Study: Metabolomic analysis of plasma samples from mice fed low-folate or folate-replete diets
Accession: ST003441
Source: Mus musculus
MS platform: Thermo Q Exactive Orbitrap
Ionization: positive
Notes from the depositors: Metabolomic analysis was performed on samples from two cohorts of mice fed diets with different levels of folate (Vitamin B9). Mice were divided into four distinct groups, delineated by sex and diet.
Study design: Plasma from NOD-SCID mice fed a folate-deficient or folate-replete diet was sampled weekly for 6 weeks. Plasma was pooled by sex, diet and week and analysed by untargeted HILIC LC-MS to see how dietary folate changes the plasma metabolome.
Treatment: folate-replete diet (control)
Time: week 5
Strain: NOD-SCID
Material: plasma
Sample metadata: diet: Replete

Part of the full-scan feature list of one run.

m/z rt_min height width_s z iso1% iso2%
212.105 0.16 2.5e5 35 - - -
103.087 0.22 4.7e5 5 - - -
84.285 0.22 8.1e4 15 - - -
227.139 0.28 8.5e4 21 - - -
103.087 0.38 5.8e5 7 - - -
870.752 0.42 6.0e4 53 - - -
135.096 0.44 1.8e5 24 - - -
212.106 0.52 2.3e5 25 - - -
71.085 0.52 6.2e4 35 - - -
151.098 0.54 3.8e5 5 - - -
111.092 0.54 3.4e5 8 - - -
110.071 0.54 3.2e5 11 - - -
128.082 0.54 2.8e5 5 - - -
172.072 0.54 2.5e5 7 - - -
101.071 0.54 2.4e5 10 - - -
122.071 0.54 2.2e5 10 - - -
138.103 0.54 1.6e5 11 - - -
84.056 0.54 1.3e5 15 - - -
87.055 0.54 1.1e5 12 - - -
119.082 0.54 1.1e5 11 - - -
130.098 0.54 8.7e4 11 - - -
536.166 0.54 6.7e4 57 - - -
239.149 0.56 6.5e4 76 - - -
84.508 0.60 6.2e4 6 - - -
135.097 0.62 1.9e5 29 - - -
238.199 0.64 1.2e5 62 - - -
135.061 0.64 7.8e4 24 - - -
212.105 0.70 2.5e5 16 - - -
83.060 0.72 6.1e5 44 - - -
103.087 0.72 5.4e5 11 - - -
111.092 0.72 2.6e5 17 - - -
772.583 0.78 5.9e4 37 - - -
212.087 0.80 3.0e5 72 - - -
135.096 0.80 1.9e5 35 - - -
212.081 0.84 1.2e5 18 - - -
172.072 0.86 1.8e5 7 - - -
135.067 0.86 7.7e4 11 - - -
176.093 0.86 6.5e4 18 - - -
155.082 0.86 6.5e4 45 - - -
212.011 0.90 1.0e5 48 - - -
